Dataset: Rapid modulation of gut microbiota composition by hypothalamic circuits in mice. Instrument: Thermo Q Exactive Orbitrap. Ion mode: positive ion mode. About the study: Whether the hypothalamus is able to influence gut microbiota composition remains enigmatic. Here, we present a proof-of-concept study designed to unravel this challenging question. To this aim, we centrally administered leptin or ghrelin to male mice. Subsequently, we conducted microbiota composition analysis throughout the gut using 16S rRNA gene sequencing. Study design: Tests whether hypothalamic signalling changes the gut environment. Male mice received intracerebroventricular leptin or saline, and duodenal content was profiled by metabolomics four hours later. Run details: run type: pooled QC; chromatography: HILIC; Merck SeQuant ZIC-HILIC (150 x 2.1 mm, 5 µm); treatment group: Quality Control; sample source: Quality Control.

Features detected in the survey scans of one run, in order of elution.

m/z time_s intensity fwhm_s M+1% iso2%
144.102 603 3.9e6 16 6 -
140.068 603 3.4e6 16 6 -
138.055 607 1.6e7 16 7 -
118.090 607 3.7e6 16 9 8
131.118 607 2.4e6 9 - -
119.084 610 1.7e6 13 17 16
122.084 613 2.4e8 13 0 -
116.071 613 1.8e8 13 5 -
95.060 613 8.8e6 42 - -
121.081 613 8.1e6 13 - -
70.065 613 5.4e6 13 - -
75.076 613 3.1e6 13 - -
60.056 613 1.8e6 13 - -
161.092 613 1.8e6 13 - -
132.102 616 5.3e7 29 0 -
139.119 616 2.2e7 22 - -
141.113 616 8.3e6 64 7 -
150.058 616 4.5e6 29 - -
133.105 616 3.6e6 26 6 -
90.055 616 2.8e6 48 - -
120.081 616 1.4e6 13 - -
137.046 616 1.4e6 19 - -
104.071 619 4.5e7 16 5 -
166.086 619 8.7e6 106 9 -
156.072 619 4.6e6 77 - -
87.044 619 4.2e6 13 - -
86.060 619 2.2e6 16 - -
86.096 619 1.5e6 29 - -
139.119 626 1.5e7 16 - -
255.097 626 4.5e6 10 - -
176.113 626 3.7e6 99 - -
105.042 626 2.7e6 19 - -
123.055 626 2.4e6 13 7 -
122.027 626 2.0e6 13 - -
120.081 626 1.4e6 83 - -
90.091 629 4.0e6 58 - -
79.990 629 2.5e6 16 - -
368.094 629 2.1e6 10 11 -
74.096 629 1.8e6 19 - -
137.046 629 1.5e6 45 - -
64.016 632 5.1e6 22 3 -
162.107 632 3.7e6 9 - -
162.058 632 1.4e6 13 - -
83.060 635 8.7e7 22 5 -
163.116 635 4.8e7 13 2 1
81.045 635 2.3e7 42 5 -
162.120 635 4.9e6 13 - -
162.105 635 4.1e6 13 - -
162.118 635 4.0e6 16 - -
164.116 635 3.4e6 13 8 -
162.122 635 1.5e6 13 - -
162.103 635 1.4e6 13 - -
162.167 635 1.3e6 13 - -
127.123 635 1.3e6 19 8 -
105.042 639 3.5e6 19 4 -
64.016 642 4.9e6 13 3 -
117.066 642 1.6e6 19 - -
95.060 645 8.8e6 29 - -
117.066 645 6.7e6 10 - -
187.108 645 6.0e6 13 - -
74.096 645 1.9e6 16 - -
63.064 645 1.3e6 10 - -
84.911 648 7.3e6 13 - -
125.938 648 6.0e6 13 - -
200.068 651 1.3e6 13 - -
79.990 654 1.2e8 13 2 10
122.925 654 1.6e7 13 - -
206.886 654 3.7e6 10 - -
124.923 654 2.4e6 13 - -
285.895 654 1.3e6 10 - -
126.022 658 1.1e8 13 2 5
143.049 658 2.1e7 13 - -
163.978 658 1.5e7 13 - -
201.934 658 5.8e6 10 - -
167.048 658 3.9e6 13 - -
90.054 658 1.4e6 26 - -
229.155 664 1.9e6 26 13 -
132.066 664 1.7e6 16 - -
90.055 667 1.7e8 6 5 1
217.129 667 9.6e6 10 - -
90.055 671 2.4e8 13 3 -
94.062 671 2.6e7 10 - -
116.071 671 8.1e6 48 - -
74.060 671 1.6e6 32 - -
131.082 671 1.5e6 16 - -
120.066 674 2.7e7 19 5 1
81.045 674 2.2e7 19 5 -
125.076 674 2.0e7 19 - -
90.058 674 1.7e6 16 - -
170.032 674 1.7e6 13 - -
132.077 677 9.0e8 13 4 -
263.146 677 4.6e7 13 8 -
133.074 677 1.0e7 13 3 -
154.059 680 6.3e6 16 4 -
132.118 680 1.5e6 19 - -
81.045 683 1.9e7 19 - -
64.016 683 6.2e6 19 - -
64.016 686 6.3e6 19 - -
105.042 686 5.3e6 26 - -
110.027 686 5.2e6 13 2 5
104.071 686 2.0e6 25 - -
161.092 686 1.8e6 16 7 -
74.096 690 1.7e6 39 - -
133.080 690 1.5e6 16 - -
62.060 690 1.3e6 32 - -
148.060 693 6.3e7 13 6 -
154.074 693 1.2e7 13 - -
130.050 693 4.6e6 10 4 -
90.091 693 3.7e6 45 - -
308.091 696 2.3e7 13 10 -
330.073 696 2.0e6 13 - -
104.071 696 1.7e6 13 - -
83.060 699 6.5e7 52 - -
95.060 699 8.1e6 35 - -
151.061 699 2.4e6 13 - -
137.046 699 1.5e6 38 - -
348.070 699 1.3e6 13 10 -
115.070 699 1.3e6 32 - -
64.016 703 2.8e7 13 - -
116.071 703 5.4e6 19 - -
139.119 703 4.3e6 26 - -
265.111 703 1.2e6 23 11 -
64.016 706 8.2e7 13 1 -
430.914 706 3.6e6 10 - -
106.046 706 3.0e6 10 3 -
498.901 706 2.0e6 10 - -
566.888 706 1.5e6 10 - -
64.016 709 7.3e7 13 2 -
158.964 709 3.7e7 13 2 1
226.951 709 2.9e7 13 4 -
132.003 709 1.2e7 13 3 -
294.939 709 1.0e7 13 5 -
362.926 709 6.0e6 10 6 -
191.040 709 2.4e6 10 - -
100.076 709 1.3e6 32 - -
79.043 712 4.5e6 10 - -
120.003 712 3.0e6 13 - -
76.039 719 2.3e7 13 2 -
133.061 722 9.6e6 13 4 -
90.055 722 9.3e6 16 - -
84.064 722 2.8e6 13 - -
177.025 722 1.3e6 13 - -
106.050 725 7.9e6 13 4 -
95.060 725 7.1e6 16 - -
116.071 728 4.4e6 13 - -
139.119 728 3.4e6 13 - -
134.045 728 2.8e6 13 4 2
139.055 728 2.1e6 13 - -
125.076 728 1.4e6 19 - -
141.113 728 1.3e6 13 - -
90.055 731 1.3e7 16 - -
132.102 731 1.2e7 32 - -
74.060 731 2.8e6 10 6 -
84.064 731 2.7e6 19 - -
137.046 731 1.4e6 32 - -
62.060 731 1.3e6 16 - -
151.061 735 3.6e6 77 - -
104.071 735 2.6e6 19 4 3
120.066 735 2.5e6 64 - -
146.081 735 1.6e6 16 7 -
136.048 735 1.5e6 48 4 -
115.070 735 1.5e6 52 - -
81.045 741 1.9e7 96 - -
64.016 744 5.4e6 45 - -
90.055 748 4.4e6 19 - -
176.103 757 5.5e6 13 7 -
64.016 757 4.0e6 26 - -
198.085 757 2.5e6 13 - -
90.055 761 1.1e7 36 - -
90.091 761 3.9e6 55 - -
104.071 761 1.4e6 23 - -
83.060 764 5.3e7 52 5 -
216.063 764 1.5e7 13 5 -
238.045 764 2.0e6 13 - -
100.076 770 1.6e6 61 - -
116.071 773 2.9e6 23 - -
139.119 773 1.9e6 26 - -
74.096 773 1.7e6 39 - -
144.982 773 1.5e6 32 - -
137.046 773 1.3e6 26 - -
132.077 777 1.6e6 48 5 -
303.145 777 1.5e6 16 15 -
95.060 780 7.2e6 84 - -
84.064 780 2.6e6 39 - -
90.091 783 3.9e6 67 - -
90.055 786 4.9e6 22 - -
115.070 790 1.6e6 38 - -
64.016 793 3.5e6 29 - -
74.096 793 1.6e6 42 - -
144.982 793 1.4e6 16 - -
137.046 793 1.3e6 35 - -
90.055 799 3.3e7 10 3 -
132.102 799 1.4e7 16 - -
122.084 799 6.3e6 13 - -
116.071 799 6.0e6 13 - -
139.119 799 4.7e6 13 - -
269.161 799 3.0e6 13 12 -
94.062 799 2.9e6 13 - -
156.072 799 1.9e6 19 - -
124.100 799 1.5e6 35 - -
